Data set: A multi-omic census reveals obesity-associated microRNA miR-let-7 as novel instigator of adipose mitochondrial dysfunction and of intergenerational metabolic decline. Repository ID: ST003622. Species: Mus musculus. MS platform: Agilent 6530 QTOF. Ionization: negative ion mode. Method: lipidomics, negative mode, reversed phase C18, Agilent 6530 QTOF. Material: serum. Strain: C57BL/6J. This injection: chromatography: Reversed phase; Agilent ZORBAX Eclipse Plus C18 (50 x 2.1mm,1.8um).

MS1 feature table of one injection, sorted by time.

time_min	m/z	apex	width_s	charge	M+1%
8.50	195.084	1.3e3	7	-	-
8.50	744.995	1.1e3	4	-	-
8.51	285.005	1.1e3	4	-	-
8.51	666.638	1.1e3	5	-	-
8.52	650.636	1.9e3	8	-	-
8.54	146.973	1.3e3	16	-	-
8.55	311.172	1.2e3	20	-	-
8.56	277.190	1.5e3	6	-	-
8.56	181.072	1.4e3	12	-	-
8.56	240.982	1.2e3	9	-	-
8.57	833.010	1.3e3	44	-	-
8.57	233.034	1.2e3	21	-	-
8.58	195.089	1.2e3	6	-	-
8.58	161.048	1.2e3	24	-	-
8.59	276.996	2.8e3	337	-	-
8.60	352.216	1.4e3	38	-	-
8.60	390.004	1.1e3	15	-	-
8.60	138.025	1.1e3	5	-	-
8.61	297.087	1.4e3	11	-	-
8.61	423.138	1.2e3	11	-	-
8.61	159.081	1.6e3	9	-	-
8.61	375.182	1.2e3	5	-	-
8.62	225.999	1.1e3	20	-	-
8.63	341.114	1.9e3	47	-	-
8.63	750.697	1.3e3	8	-	-
8.63	401.138	1.1e3	5	-	-
8.64	155.004	2.2e3	10	-	-
8.64	282.255	1.6e3	23	-	-
8.64	489.286	1.5e3	54	-	-
8.64	159.115	1.1e3	12	-	-
8.65	725.680	2.2e3	10	-	-
8.65	365.031	1.5e3	8	-	-
8.65	712.652	1.1e3	4	-	-
8.66	288.016	1.6e3	4	-	-
8.66	745.001	1.2e3	13	-	-
8.66	269.248	1.1e3	9	-	-
8.66	337.234	1.5e3	20	-	-
8.66	693.660	1.3e3	11	-	-
8.67	101.003	2.2e3	29	-	-
8.67	291.200	1.7e3	5	-	-
8.67	713.646	1.3e3	7	-	-
8.67	430.161	1.1e3	3	-	-
8.68	608.995	1.5e3	54	-	-
8.70	723.670	2.2e3	12	-	-
8.70	449.002	1.8e3	3	-	-
8.70	695.671	1.5e3	13	-	-
8.70	764.640	1.3e3	8	1	53
8.70	780.708	2.0e3	11	1	54
8.70	692.657	2.0e3	11	-	-
8.71	686.620	1.8e3	6	1	56
8.71	447.033	1.6e3	35	-	-
8.71	138.023	1.4e3	111	-	-
8.71	756.682	1.1e3	9	3	81
8.72	101.007	2.3e3	5	-	-
8.72	179.060	1.6e3	26	-	-
8.72	730.646	1.5e3	9	-	-
8.72	808.667	1.4e3	12	1	54
8.72	403.123	1.4e3	35	-	-
8.72	757.669	1.2e3	6	-	-
8.72	240.101	1.1e3	17	-	-
8.73	698.624	1.5e3	14	-	-
8.73	234.979	1.3e3	27	-	-
8.74	754.692	2.9e3	12	1	56
8.74	155.008	2.5e3	4	-	-
8.74	197.966	1.4e3	30	-	-
8.74	181.075	1.2e3	4	-	-
8.74	311.169	1.1e3	4	-	-
8.74	198.978	1.1e3	40	-	-
8.75	694.669	2.4e3	10	-	-
8.75	239.000	1.4e3	9	-	-
8.75	233.036	1.1e3	6	-	-
8.75	217.126	2.6e3	10	-	-
8.75	221.000	1.7e3	5	-	-
8.75	423.142	1.5e3	18	-	-
8.76	202.989	1.1e3	15	-	-
8.77	309.177	2.3e3	33	-	-
8.77	305.220	2.0e3	4	-	-
8.77	253.035	1.9e3	26	-	-
8.77	367.006	1.3e3	7	-	-
8.77	430.158	1.2e3	16	-	-
8.77	146.972	1.1e3	2	-	-
8.78	499.173	1.6e3	85	-	-
8.78	560.993	1.1e3	29	-	-
8.78	381.229	1.1e3	10	-	-
8.79	277.187	1.6e3	14	-	-
8.79	389.025	1.1e3	14	-	-
8.80	423.135	1.2e3	3	-	-
8.80	303.002	1.2e3	52	-	-
8.80	297.085	1.4e3	4	-	-
8.80	288.011	1.4e3	3	-	-
8.81	403.009	2.0e3	42	-	-
8.81	695.005	1.7e3	75	-	-
8.81	225.020	1.5e3	12	-	-
8.81	240.980	1.2e3	3	-	-
8.81	401.138	1.2e3	16	-	-
8.81	684.978	1.1e3	12	-	-
8.82	359.000	2.2e3	25	-	-
8.82	195.085	1.1e3	10	-	-
8.82	441.255	1.1e3	14	-	-
8.83	397.228	1.3e3	9	-	-
8.83	139.009	1.1e3	16	-	-
8.84	113.074	2.5e3	17	-	-
8.84	449.000	2.2e3	5	-	-
8.84	233.034	1.2e3	13	-	-
8.85	159.080	1.8e3	9	-	-
8.85	478.992	1.3e3	39	-	-
8.85	389.031	1.2e3	8	-	-
8.85	134.050	1.1e3	24	-	-
8.86	297.091	1.3e3	2	-	-
8.86	181.073	1.2e3	22	-	-
8.87	441.002	1.9e3	39	-	-
8.87	203.031	1.9e3	26	-	-
8.87	687.008	1.1e3	14	-	-
8.87	240.984	1.1e3	3	-	-
8.88	241.219	1.2e3	58	-	-
8.88	234.977	1.1e3	7	-	-
8.89	223.142	2.6e3	4	-	-
8.89	581.031	1.1e3	5	-	-
8.90	240.979	1.6e3	4	-	-
8.90	567.007	1.5e3	4	-	-
8.90	195.089	1.2e3	11	-	-
8.90	605.005	1.2e3	47	-	-
8.90	482.153	1.4e3	74	-	-
8.90	274.965	1.2e3	13	-	-
8.90	198.982	1.0e3	3	-	-
8.92	305.219	2.7e3	55	-	-
8.92	873.025	1.6e3	72	-	-
8.93	197.968	1.3e3	5	-	-
8.93	284.271	1.1e3	21	-	-
8.93	852.694	1.1e3	10	-	-
8.94	301.011	1.4e3	27	-	-
8.94	523.009	1.3e3	3	-	-
8.95	217.126	2.6e3	16	-	-
8.95	511.352	1.6e3	33	-	-
8.95	409.313	1.6e3	64	-	-
8.95	774.680	1.2e3	7	-	-
8.95	375.183	1.1e3	14	-	-
8.95	531.470	1.8e3	92	-	-
8.95	447.039	1.4e3	5	-	-
8.95	725.684	1.1e3	12	-	-
8.96	283.035	2.8e3	124	-	-
8.96	288.016	1.6e3	6	-	-
8.96	483.144	1.1e3	18	-	-
8.96	740.700	1.1e3	11	-	-
8.97	403.005	2.2e3	3	-	-
8.97	269.092	1.9e3	11	-	-
8.97	225.024	1.8e3	5	-	-
8.97	240.983	1.2e3	5	-	-
8.98	155.009	2.3e3	4	-	-
8.98	219.010	1.8e3	19	-	-
8.98	783.020	1.1e3	18	-	-
8.98	203.103	1.1e3	10	-	-
8.99	367.004	1.3e3	5	-	-
8.99	202.034	1.7e3	5	-	-
8.99	768.708	1.6e3	10	1	57
8.99	708.676	1.6e3	16	1	56
8.99	397.229	1.4e3	55	-	-
8.99	98.943	1.2e3	17	-	-
8.99	160.064	1.2e3	33	-	-
8.99	675.023	1.1e3	21	-	-
8.99	337.236	1.1e3	12	-	-
9.00	341.113	2.2e3	63	-	-
9.00	466.311	1.1e3	31	-	-
9.01	203.033	1.5e3	3	-	-
9.01	240.102	1.2e3	5	-	-
9.02	983.006	1.4e3	7	-	-
9.02	505.502	1.1e3	7	-	-
9.02	195.083	1.1e3	6	-	-
9.03	253.033	1.7e3	8	-	-
9.03	182.992	1.2e3	31	-	-
9.03	383.016	1.1e3	9	-	-
9.03	364.979	1.1e3	40	-	-
9.04	628.023	1.5e3	78	-	-
9.04	297.085	1.5e3	13	-	-
9.04	321.007	2.3e3	10	-	-
9.04	365.033	1.7e3	32	-	-
9.04	146.973	1.6e3	20	-	-
9.04	605.002	1.3e3	4	-	-
9.06	240.098	1.3e3	3	-	-
9.07	736.682	1.6e3	11	1	64
9.07	608.994	1.5e3	7	-	-
9.07	367.005	1.4e3	8	-	-
9.07	833.011	1.2e3	27	-	-
9.08	197.966	1.7e3	132	-	-
9.08	159.081	1.7e3	3	-	-
9.08	401.138	1.3e3	24	-	-
9.08	159.116	1.1e3	5	-	-
9.08	390.005	1.1e3	5	-	-
9.09	441.001	2.0e3	20	-	-
9.09	560.994	1.2e3	30	-	-
9.09	223.144	2.6e3	8	-	-
9.09	1037.006	1.2e3	39	-	-
9.09	274.969	1.2e3	8	-	-
9.10	454.121	1.5e3	85	-	-
9.10	423.134	1.3e3	5	-	-
9.10	142.119	1.2e3	9	-	-
9.10	195.086	1.2e3	2	-	-
9.10	381.234	1.1e3	12	-	-
9.11	687.004	1.1e3	24	-	-
9.12	225.017	1.4e3	5	-	-
9.12	389.032	1.2e3	12	-	-
9.12	581.020	1.1e3	5	-	-
9.14	311.170	1.4e3	6	-	-
9.14	364.977	1.0e3	3	-	-
9.15	113.074	2.4e3	28	-	-
9.16	441.255	1.1e3	32	-	-
9.16	383.178	1.1e3	2	-	-
9.17	159.080	1.8e3	24	-	-
9.17	1176.788	1.3e3	5	1	62
9.17	499.039	1.2e3	5	-	-
9.17	757.024	1.2e3	24	-	-
9.18	340.128	1.6e3	69	-	-
9.18	233.032	1.1e3	11	-	-
9.19	695.008	1.7e3	24	-	-
9.19	130.947	1.4e3	41	-	-
9.19	608.990	1.3e3	2	-	-
9.19	307.030	1.3e3	34	-	-
9.19	239.002	1.3e3	19	-	-
9.19	642.998	1.2e3	70	-	-
9.19	240.097	1.1e3	6	-	-
9.19	223.144	2.9e3	6	-	-
9.19	253.035	1.9e3	28	-	-
9.19	179.059	1.4e3	7	-	-
9.19	499.034	1.2e3	15	-	-
9.20	219.011	1.7e3	19	-	-
9.20	337.233	1.4e3	18	-	-
9.22	752.713	2.8e3	8	1	55
9.22	282.976	1.1e3	4	-	-
9.23	160.979	2.3e3	107	-	-
9.23	291.201	1.7e3	10	-	-
9.23	720.688	1.4e3	9	1	57
9.23	520.969	1.3e3	30	-	-
9.23	724.998	1.2e3	76	-	-
9.23	146.976	1.2e3	3	-	-
9.23	364.979	1.1e3	3	-	-
9.24	376.108	1.9e3	5	-	-
9.24	423.001	1.2e3	15	-	-
9.24	381.229	1.2e3	10	-	-
9.25	782.723	2.8e3	10	1	56
9.25	722.702	2.2e3	10	1	51
9.25	309.178	2.0e3	22	-	-
9.25	546.021	1.9e3	85	-	-
9.26	335.037	2.2e3	50	-	-
9.26	291.203	2.0e3	42	-	-
9.26	758.680	1.5e3	9	1	50
9.26	383.177	1.1e3	4	-	-
9.27	808.738	2.1e3	8	1	50
9.27	423.138	1.3e3	10	-	-
9.27	836.697	1.3e3	9	-	-
9.28	447.036	1.8e3	17	-	-
9.28	174.004	1.5e3	5	-	-
9.28	687.012	1.2e3	7	-	-
9.28	198.977	1.1e3	7	-	-
9.28	529.031	1.1e3	9	-	-
9.29	785.697	1.0e3	7	1	65
9.30	690.996	1.5e3	64	-	-
9.30	352.216	1.3e3	36	-	-
9.30	192.963	1.2e3	25	-	-
9.31	297.087	1.9e3	8	-	-
9.31	421.161	1.5e3	17	-	-
9.31	396.991	1.1e3	39	-	-
9.32	423.130	1.5e3	7	-	-
9.32	195.088	1.1e3	4	-	-
9.33	283.033	2.9e3	10	-	-
9.33	389.027	1.2e3	7	-	-
9.33	182.997	1.3e3	6	-	-
9.33	687.003	1.1e3	4	-	-
9.34	101.007	2.1e3	7	-	-
9.34	239.004	1.1e3	7	-	-
9.35	523.004	1.6e3	58	-	-
9.35	311.172	1.5e3	28	-	-
9.35	827.000	1.1e3	54	-	-
9.36	225.016	1.7e3	6	-	-
9.36	198.981	1.3e3	5	-	-
9.36	352.214	1.3e3	6	-	-
9.36	234.978	1.2e3	29	-	-
9.37	179.061	1.6e3	38	-	-
9.37	225.999	1.1e3	13	-	-
9.38	209.008	2.8e3	237	-	-
9.38	155.006	2.7e3	7	-	-
9.38	146.975	1.4e3	11	-	-
9.38	299.147	1.4e3	7	-	-
9.38	340.127	1.3e3	8	-	-
9.38	195.090	1.2e3	3	-	-
9.39	335.039	1.9e3	5	-	-
9.39	301.014	1.4e3	4	-	-
9.40	375.181	1.3e3	61	-	-
9.40	389.030	1.3e3	4	-	-
9.41	221.002	2.0e3	46	-	-
9.41	447.027	1.7e3	11	-	-
9.41	390.005	1.2e3	18	-	-
9.41	98.942	1.2e3	6	-	-
9.41	139.009	1.1e3	15	-	-
9.42	376.104	2.0e3	104	-	-
9.42	401.135	1.2e3	4	-	-
9.42	389.026	1.1e3	3	-	-
9.43	489.283	1.5e3	8	-	-
9.43	325.186	1.1e3	35	-	-
9.43	783.021	1.2e3	33	-	-
9.45	441.002	2.0e3	111	-	-
9.45	182.993	1.1e3	15	-	-
9.46	438.972	1.5e3	52	-	-
9.46	284.991	1.2e3	7	-	-
9.47	101.002	2.1e3	5	-	-
9.48	766.730	2.6e3	9	1	49
9.48	359.001	2.5e3	78	-	-
9.48	288.018	1.7e3	12	-	-
9.48	826.999	1.2e3	22	-	-
9.49	389.034	1.2e3	3	-	-
9.49	465.017	1.2e3	29	-	-
9.50	376.106	1.8e3	2	-	-
9.50	478.992	1.7e3	48	-	-
9.50	850.711	1.1e3	6	-	-
9.51	796.738	1.8e3	7	1	53
9.51	134.049	1.2e3	29	-	-
9.51	955.023	1.1e3	39	-	-
9.52	240.982	1.5e3	30	-	-
9.52	643.225	1.1e3	24	-	-
9.53	340.130	1.7e3	8	-	-
9.53	101.022	1.5e3	3	-	-
9.53	736.716	1.3e3	9	-	-
9.53	192.966	1.2e3	10	-	-
9.53	529.026	1.1e3	8	-	-
9.53	489.290	1.3e3	14	-	-
9.54	376.105	2.0e3	23	-	-
9.54	299.146	1.5e3	8	-	-
9.55	198.978	1.4e3	31	-	-
9.56	337.233	1.3e3	15	-	-
9.56	181.076	1.3e3	6	-	-
9.56	401.136	1.2e3	6	-	-
9.57	203.031	1.7e3	38	-	-
9.57	130.948	1.2e3	28	-	-
9.57	219.012	1.2e3	5	-	-
9.57	511.021	1.1e3	6	-	-
9.57	277.188	1.8e3	6	-	-
9.57	239.003	1.4e3	3	-	-
9.57	687.006	1.3e3	29	-	-
9.57	560.991	1.3e3	7	-	-
9.58	560.998	1.1e3	11	-	-
9.59	447.030	2.0e3	6	-	-
9.60	181.073	1.5e3	15	-	-
9.60	146.972	1.3e3	10	-	-
9.61	724.997	1.5e3	56	-	-
9.61	234.978	1.1e3	4	-	-
9.62	240.100	1.5e3	16	-	-
9.62	687.013	1.3e3	5	-	-
9.62	567.013	2.1e3	86	-	-
9.62	421.156	1.5e3	7	-	-
9.62	396.995	1.1e3	9	-	-
9.63	155.005	2.7e3	21	-	-
9.63	367.005	1.4e3	9	-	-
9.63	303.001	1.2e3	4	-	-
9.63	128.037	1.1e3	34	-	-
9.64	364.980	1.4e3	32	-	-
9.64	179.063	1.3e3	3	-	-
9.64	102.935	1.2e3	53	-	-
9.65	365.034	1.8e3	31	-	-
9.66	487.307	1.2e3	81	-	-
9.67	225.025	2.0e3	8	-	-
9.67	983.006	1.6e3	41	-	-
9.67	454.120	1.4e3	17	-	-
9.67	301.012	1.6e3	14	-	-
9.67	192.962	1.2e3	8	-	-
9.67	772.998	1.2e3	26	-	-
9.68	309.178	2.0e3	38	-	-
9.68	367.008	1.1e3	5	-	-
9.70	253.035	2.0e3	28	-	-
9.70	239.002	1.4e3	9	-	-
9.70	430.159	1.4e3	81	-	-
9.70	226.000	1.1e3	12	-	-
9.70	499.176	1.1e3	10	-	-
9.71	449.004	2.3e3	62	-	-
9.71	417.039	1.9e3	85	-	-
9.71	282.977	1.3e3	35	-	-
9.72	179.060	1.7e3	27	-	-
9.72	423.136	1.4e3	23	-	-
9.73	197.053	1.9e3	6	-	-
9.73	489.284	1.5e3	14	-	-
9.74	146.975	1.3e3	10	-	-
9.74	553.027	1.1e3	22	-	-
9.74	581.021	1.1e3	6	-	-
9.75	766.728	2.2e3	10	1	55
9.76	447.033	1.9e3	6	-	-
9.76	449.010	1.8e3	4	-	-
9.76	864.727	1.4e3	3	-	-
9.76	745.005	1.3e3	67	-	-
9.76	383.014	1.2e3	52	-	-
9.76	234.980	1.2e3	28	-	-
9.76	390.002	1.1e3	5	-	-
9.77	750.733	1.8e3	10	-	-
9.77	466.311	1.2e3	49	-	-
9.77	663.006	1.1e3	4	-	-
9.77	810.755	2.4e3	9	1	56
9.77	159.081	2.0e3	14	-	-
9.77	489.289	1.3e3	3	-	-
9.78	240.982	1.6e3	20	-	-
9.78	786.709	1.1e3	11	-	-
9.78	374.020	1.1e3	3	-	-
9.79	642.996	1.5e3	35	-	-
9.79	751.737	1.1e3	8	-	-
